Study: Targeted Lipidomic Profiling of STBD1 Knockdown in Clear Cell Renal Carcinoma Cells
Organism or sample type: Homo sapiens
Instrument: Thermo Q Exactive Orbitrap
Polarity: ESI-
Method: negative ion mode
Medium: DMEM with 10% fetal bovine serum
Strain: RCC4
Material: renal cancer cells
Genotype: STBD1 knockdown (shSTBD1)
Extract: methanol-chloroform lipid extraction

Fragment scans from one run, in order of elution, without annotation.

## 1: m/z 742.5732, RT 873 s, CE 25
78.918 100
89.084 6
172.108 7
281.248 9
470.854 8

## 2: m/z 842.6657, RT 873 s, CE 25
200.083 16
267.234 16
281.248 100
381.371 24
485.697 16
580.128 25
580.216 27
842.667 22

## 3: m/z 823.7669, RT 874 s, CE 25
82.088 40
84.983 38
89.928 45
107.911 39
115.919 100
158.975 88
313.165 55
318.001 44

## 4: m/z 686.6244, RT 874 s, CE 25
77.917 58
93.743 50
97.480 100
259.518 50
275.819 50
310.653 62
655.174 59

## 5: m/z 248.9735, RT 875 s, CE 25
112.984 2
248.973 100

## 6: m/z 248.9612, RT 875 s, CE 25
112.984 100

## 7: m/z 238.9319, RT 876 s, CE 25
102.956 100
112.984 7
155.859 4
195.139 12

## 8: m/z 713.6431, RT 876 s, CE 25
82.523 36
83.552 38
97.481 100
151.008 37
226.337 39
662.714 50

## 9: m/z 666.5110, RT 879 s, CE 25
78.957 24
152.995 59
209.023 13
241.217 100
251.090 12
288.293 29
298.132 13
377.211 41
392.216 14
395.218 18

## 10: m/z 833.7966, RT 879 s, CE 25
112.984 100
150.030 84
287.683 78
487.815 84
496.577 96

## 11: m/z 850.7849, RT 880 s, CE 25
154.151 39
182.901 32
306.923 28
397.271 31
580.134 100
587.790 33
613.015 35

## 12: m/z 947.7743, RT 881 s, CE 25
75.872 22
100.932 31
115.919 100
138.164 24
158.974 84
580.188 78
655.734 25
738.534 21

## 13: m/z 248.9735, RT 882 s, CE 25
112.984 2
248.973 100

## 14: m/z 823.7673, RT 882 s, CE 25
97.480 100
107.752 27
114.717 27
130.574 25
137.384 25
250.664 31
260.328 27
353.339 31
529.383 31

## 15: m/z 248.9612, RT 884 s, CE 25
112.984 100

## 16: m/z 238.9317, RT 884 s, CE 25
92.118 6
102.955 100
112.984 7
161.084 6
195.139 10
198.819 6
212.055 6

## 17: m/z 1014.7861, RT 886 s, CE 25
112.984 40
255.232 41
281.248 47
283.265 33
383.316 25
580.142 100
606.386 28
666.332 33
992.819 31
1014.775 37

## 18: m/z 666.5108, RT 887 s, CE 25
78.957 20
124.838 14
152.995 63
241.217 100
288.293 49
331.718 13
372.030 15
377.211 52
395.221 29
666.515 17

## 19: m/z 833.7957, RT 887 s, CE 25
78.917 100
104.993 61
149.851 53
241.112 58

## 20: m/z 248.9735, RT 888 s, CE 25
112.984 2
248.973 100

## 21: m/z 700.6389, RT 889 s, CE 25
97.474 83
97.480 100
275.653 43

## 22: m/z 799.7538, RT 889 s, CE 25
167.173 43
241.217 100
351.145 48
447.491 55

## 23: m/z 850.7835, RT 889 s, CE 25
145.156 87
181.831 76
238.932 100
781.896 99

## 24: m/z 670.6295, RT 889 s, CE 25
97.475 93
161.009 80
207.670 86
606.189 100
645.019 95

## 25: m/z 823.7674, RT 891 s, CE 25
269.174 84
282.102 74
599.422 81
735.318 81
794.026 100

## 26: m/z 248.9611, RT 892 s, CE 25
112.984 100

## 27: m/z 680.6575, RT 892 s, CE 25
124.872 91
224.074 90
242.795 100
380.154 99
669.773 95
671.404 94

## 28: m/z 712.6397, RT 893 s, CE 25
85.063 100
143.865 78
182.029 76
228.900 75
291.083 75
342.732 89
443.697 88
453.347 92

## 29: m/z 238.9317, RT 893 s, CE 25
102.956 100
112.984 8
195.139 6

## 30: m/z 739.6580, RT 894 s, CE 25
97.475 85
97.481 100
115.206 49
136.310 39
228.454 48
233.714 42
526.238 53
556.794 49
653.249 46

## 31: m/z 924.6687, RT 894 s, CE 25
102.955 6
189.200 6
281.249 100
395.389 29
480.089 6
596.692 6
622.212 7
651.594 5
856.685 24
879.201 6

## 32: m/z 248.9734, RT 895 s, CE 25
112.984 2
248.973 100

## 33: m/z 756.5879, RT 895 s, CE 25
78.917 100
213.271 3
273.076 3
506.266 4
534.522 3
613.209 4

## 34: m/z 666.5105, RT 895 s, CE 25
78.957 17
121.949 12
148.904 14
152.995 51
241.217 100
288.292 34
377.210 39
395.222 24
460.095 13
666.510 34

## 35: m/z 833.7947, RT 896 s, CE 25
91.911 81
218.252 96
250.866 74
380.822 80
663.252 100

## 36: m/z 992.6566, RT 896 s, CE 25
281.249 100
315.663 25
395.388 39
825.225 26
874.547 27
921.798 28

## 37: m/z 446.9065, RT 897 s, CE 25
97.480 30
112.475 11
137.757 12
174.955 100
196.515 13
242.943 35
249.399 13

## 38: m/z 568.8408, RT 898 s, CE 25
102.955 89
228.904 100
284.186 68
391.239 67
480.467 65

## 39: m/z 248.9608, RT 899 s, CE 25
112.984 100

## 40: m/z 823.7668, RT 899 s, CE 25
231.247 86
238.149 92
263.156 88
674.212 100

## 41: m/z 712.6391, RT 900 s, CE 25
154.995 78
306.257 87
432.268 100
523.180 90

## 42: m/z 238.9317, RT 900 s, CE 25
90.035 5
102.955 100
112.984 12
116.000 4
178.196 5
195.139 10

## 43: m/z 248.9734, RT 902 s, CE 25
112.984 2
248.973 100

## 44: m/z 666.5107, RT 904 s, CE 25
78.957 20
152.995 57
241.217 100
242.943 12
261.292 13
288.293 36
351.704 13
377.210 26
395.223 12
666.506 20

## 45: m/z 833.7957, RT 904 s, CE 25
93.390 29
97.479 100
197.619 29
262.369 30
305.441 36
415.535 29
587.139 33

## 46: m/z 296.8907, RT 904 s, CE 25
92.927 100
102.955 54
230.209 10

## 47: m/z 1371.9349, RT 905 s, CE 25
78.957 31
152.995 59
247.114 27
253.217 100
281.248 57
389.209 41
637.653 29
890.739 30
929.238 26
1272.661 28

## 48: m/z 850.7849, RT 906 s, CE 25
89.992 74
241.209 85
264.110 76
274.986 100

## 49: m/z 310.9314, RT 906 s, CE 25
91.005 6
149.096 22
174.955 100
194.058 6

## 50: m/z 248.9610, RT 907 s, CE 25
112.984 100

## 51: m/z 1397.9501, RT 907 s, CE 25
78.957 40
152.995 100
253.218 98
279.234 95
281.248 38
389.209 67
415.226 35
671.465 29
697.476 30
1397.946 22

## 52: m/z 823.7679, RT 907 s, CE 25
84.350 77
87.195 75
97.480 100
139.080 82
262.507 87
457.864 87
541.315 83

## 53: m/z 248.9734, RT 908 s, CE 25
112.984 2
248.973 100

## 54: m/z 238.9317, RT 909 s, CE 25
102.956 100
109.065 5
112.984 8
186.209 5
195.138 6

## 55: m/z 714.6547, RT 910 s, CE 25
85.899 27
102.955 69
149.171 31
238.932 100
287.277 27
306.915 41
377.948 30
539.768 39
691.530 33

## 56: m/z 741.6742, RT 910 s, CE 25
89.792 20
97.479 100
102.796 19
129.975 23
144.542 19
161.800 19
259.562 20
303.851 22
322.615 24

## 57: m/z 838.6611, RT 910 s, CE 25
79.870 15
100.932 33
115.920 100
158.975 88
200.202 18
344.136 15

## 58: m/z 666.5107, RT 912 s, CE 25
77.898 15
78.957 16
94.105 15
152.995 39
241.217 100
288.293 55
377.210 47
395.224 17
587.981 17
666.511 31

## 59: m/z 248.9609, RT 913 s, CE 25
112.984 100

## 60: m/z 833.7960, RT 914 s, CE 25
83.054 66
84.071 60
126.901 51
247.130 69
312.328 65
365.100 64
709.012 68
734.759 100
773.595 81

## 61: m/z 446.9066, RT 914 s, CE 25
97.476 51
145.262 13
174.955 100
224.437 14
242.944 32
403.910 13

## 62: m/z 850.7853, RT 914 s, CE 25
102.955 51
190.193 76
238.932 78
276.781 52
285.337 67
306.916 100
331.678 57
485.371 85
703.556 70

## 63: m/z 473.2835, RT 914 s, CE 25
97.998 7
189.224 7
236.108 6
277.135 7
473.283 100

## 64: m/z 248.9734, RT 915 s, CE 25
112.984 2
248.973 100

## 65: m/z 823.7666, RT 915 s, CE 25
91.443 55
97.480 100
104.943 54
118.720 53
132.818 47
383.621 54
508.281 52
515.190 69

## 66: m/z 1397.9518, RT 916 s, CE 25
78.957 45
253.216 72
279.232 54
281.249 52
301.341 33
415.220 44
580.218 100
995.453 43

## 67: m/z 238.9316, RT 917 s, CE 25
76.030 5
102.956 100
109.121 5
112.984 15
145.059 5
167.141 5
195.138 12
195.175 5
206.901 7

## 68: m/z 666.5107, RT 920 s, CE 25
78.957 22
119.966 14
152.995 38
241.217 100
288.293 22
291.869 15
377.210 38
396.821 20
666.511 20

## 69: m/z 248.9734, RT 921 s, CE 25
112.984 2
248.973 100

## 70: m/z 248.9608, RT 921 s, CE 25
112.984 100

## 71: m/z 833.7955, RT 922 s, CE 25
82.906 73
134.148 76
144.139 81
152.964 78
207.011 90
230.034 88
230.056 100
265.057 73
396.437 91
763.360 93

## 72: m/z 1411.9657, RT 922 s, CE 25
152.995 100
166.877 57
168.869 63
253.217 82
267.235 77
279.233 73
281.250 84
377.203 67
826.537 67
1375.281 77

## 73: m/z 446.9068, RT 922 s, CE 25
75.875 13
97.478 73
128.323 18
174.955 100
242.943 46

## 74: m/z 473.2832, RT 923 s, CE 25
127.857 7
274.704 9
393.909 8
473.284 100

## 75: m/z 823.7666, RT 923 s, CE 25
156.081 78
209.029 100
530.524 83
534.019 82

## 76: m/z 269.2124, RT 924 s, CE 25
113.900 7
269.212 100

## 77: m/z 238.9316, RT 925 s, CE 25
102.956 100
112.984 12
119.915 5
195.138 13
237.281 6

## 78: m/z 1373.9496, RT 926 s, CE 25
152.995 75
227.201 40
253.216 85
281.248 54
431.749 29
472.997 30
580.270 100
645.447 31
1152.608 35

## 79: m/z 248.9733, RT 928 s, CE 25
112.984 2
248.973 100

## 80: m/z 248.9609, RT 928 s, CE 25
112.984 100

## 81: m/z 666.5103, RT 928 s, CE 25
78.957 22
152.995 39
203.912 15
225.069 16
241.217 100
268.972 15
288.293 23
377.209 43
424.288 19
666.510 22

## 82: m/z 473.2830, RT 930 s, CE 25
83.558 4
85.000 4
97.477 8
97.823 4
116.559 5
131.292 5
186.259 5
199.651 6
473.282 100

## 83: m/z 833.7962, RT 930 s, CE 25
75.996 82
88.986 81
303.029 89
379.235 97
391.898 90
500.244 100

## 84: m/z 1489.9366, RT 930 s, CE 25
227.152 83
245.294 92
281.247 100
446.995 85
841.080 90
954.116 100

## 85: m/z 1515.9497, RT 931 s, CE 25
81.748 16
97.474 37
97.481 100
130.859 18
156.272 17
230.248 23
279.231 21
415.230 16
601.247 16
774.429 20

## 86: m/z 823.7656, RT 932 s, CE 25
105.073 100
156.891 82
244.730 84
581.612 96
583.664 91

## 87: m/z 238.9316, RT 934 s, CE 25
77.013 6
83.019 6
85.014 6
102.956 100
112.984 12
195.139 18
230.070 10

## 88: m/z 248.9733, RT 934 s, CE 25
112.984 2
248.973 100

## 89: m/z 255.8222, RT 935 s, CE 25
154.081 5
214.976 5
219.845 100
255.823 7

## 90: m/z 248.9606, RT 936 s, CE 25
112.984 100

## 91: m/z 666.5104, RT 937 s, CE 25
152.995 53
191.026 20
241.217 100
288.292 36
377.209 48
389.413 20
395.224 21
447.441 19
606.955 21
666.507 31

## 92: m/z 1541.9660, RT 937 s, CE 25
97.475 100
97.481 97
152.995 68
273.390 53
874.654 59
892.026 55
969.989 61
1128.038 54
1159.521 59
1222.689 79

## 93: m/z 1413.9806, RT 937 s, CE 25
152.995 57
253.217 83
267.233 70
281.249 100
389.210 43
580.368 57
580.453 54
671.465 31
685.481 41
891.647 29

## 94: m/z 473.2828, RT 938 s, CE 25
129.148 6
230.248 11
424.110 7
473.282 100

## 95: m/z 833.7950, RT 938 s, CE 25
98.988 95
101.904 94
133.065 95
220.954 97
652.267 100

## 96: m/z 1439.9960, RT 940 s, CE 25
78.957 40
152.995 96
267.232 76
279.233 98
281.248 100
403.227 26
415.225 62
417.243 35
685.489 30
876.142 30

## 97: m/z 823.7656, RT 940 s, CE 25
84.183 59
85.821 73
97.477 100
153.505 54
247.538 61
250.719 72
717.889 75
721.898 71

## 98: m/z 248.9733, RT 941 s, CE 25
112.984 2
248.973 100

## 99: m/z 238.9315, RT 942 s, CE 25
102.956 100
112.984 7
154.060 4
195.139 7

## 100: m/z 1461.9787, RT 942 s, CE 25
127.108 78
269.144 85
279.233 88
281.250 97
415.221 80
543.678 79
1169.119 87
1185.805 100

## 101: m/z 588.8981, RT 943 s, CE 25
91.268 26
97.477 40
112.984 100
127.298 28
248.960 60
556.749 32

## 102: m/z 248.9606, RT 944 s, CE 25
112.984 100

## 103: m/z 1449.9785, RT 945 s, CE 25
152.995 29
233.265 19
253.217 31
281.249 100
585.621 29
857.471 30
1011.263 25
1205.718 25
1275.104 27
1449.966 48

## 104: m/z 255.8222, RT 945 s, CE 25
87.593 4
97.244 6
97.479 20
118.611 4
119.727 4
154.320 5
184.705 5
209.977 5
219.845 100
231.014 5

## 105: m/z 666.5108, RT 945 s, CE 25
78.957 32
113.911 16
152.995 38
233.789 19
241.217 100
288.293 34
377.210 45
395.222 17
486.336 18
666.510 22

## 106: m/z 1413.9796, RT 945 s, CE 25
78.957 34
152.996 34
196.771 30
281.248 53
295.733 29
342.273 29
407.217 25
580.342 100
768.538 31

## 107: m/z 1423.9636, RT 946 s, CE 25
119.031 27
152.995 27
161.911 23
179.791 27
197.949 25
222.215 29
281.249 100
829.437 45
1421.643 31

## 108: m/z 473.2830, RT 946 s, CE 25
230.002 7
262.874 5
369.836 5
473.283 100

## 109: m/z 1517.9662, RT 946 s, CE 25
97.476 100
126.019 32
238.144 33
253.218 51
281.249 45
417.241 50
1186.565 38
1228.143 39
1390.243 39
1449.971 84

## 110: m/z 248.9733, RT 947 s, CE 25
112.984 2
248.973 100

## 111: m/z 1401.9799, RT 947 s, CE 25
78.957 29
152.995 73
227.202 21
253.217 48
255.233 45
281.249 100
417.241 39
671.467 20
673.479 21
1401.965 20

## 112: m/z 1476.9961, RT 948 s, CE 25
152.995 34
247.861 23
279.233 42
281.250 100
282.252 30
417.242 37
627.002 25
857.481 25
1390.801 30
1414.208 32

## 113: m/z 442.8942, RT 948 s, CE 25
102.955 100
112.984 33
153.168 20
181.212 19
320.114 18
384.457 20

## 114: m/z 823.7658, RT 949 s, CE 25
269.006 76
278.076 76
290.336 100
577.647 79

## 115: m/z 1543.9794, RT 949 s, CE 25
97.475 57
97.481 74
122.466 49
134.779 55
260.057 54
281.249 100
371.782 54
417.242 52
1125.779 52
1475.962 86

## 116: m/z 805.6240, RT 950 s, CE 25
115.017 13
156.072 16
247.800 14
291.875 13
580.410 60
627.520 100
759.614 45

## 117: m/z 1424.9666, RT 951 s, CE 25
253.216 68
281.248 71
1040.314 72
1337.234 67
1424.958 100

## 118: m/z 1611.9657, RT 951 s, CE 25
97.475 100
97.482 71
131.928 19
230.390 19
252.786 19
259.981 20
281.247 23
498.085 19
832.985 21
1182.190 25
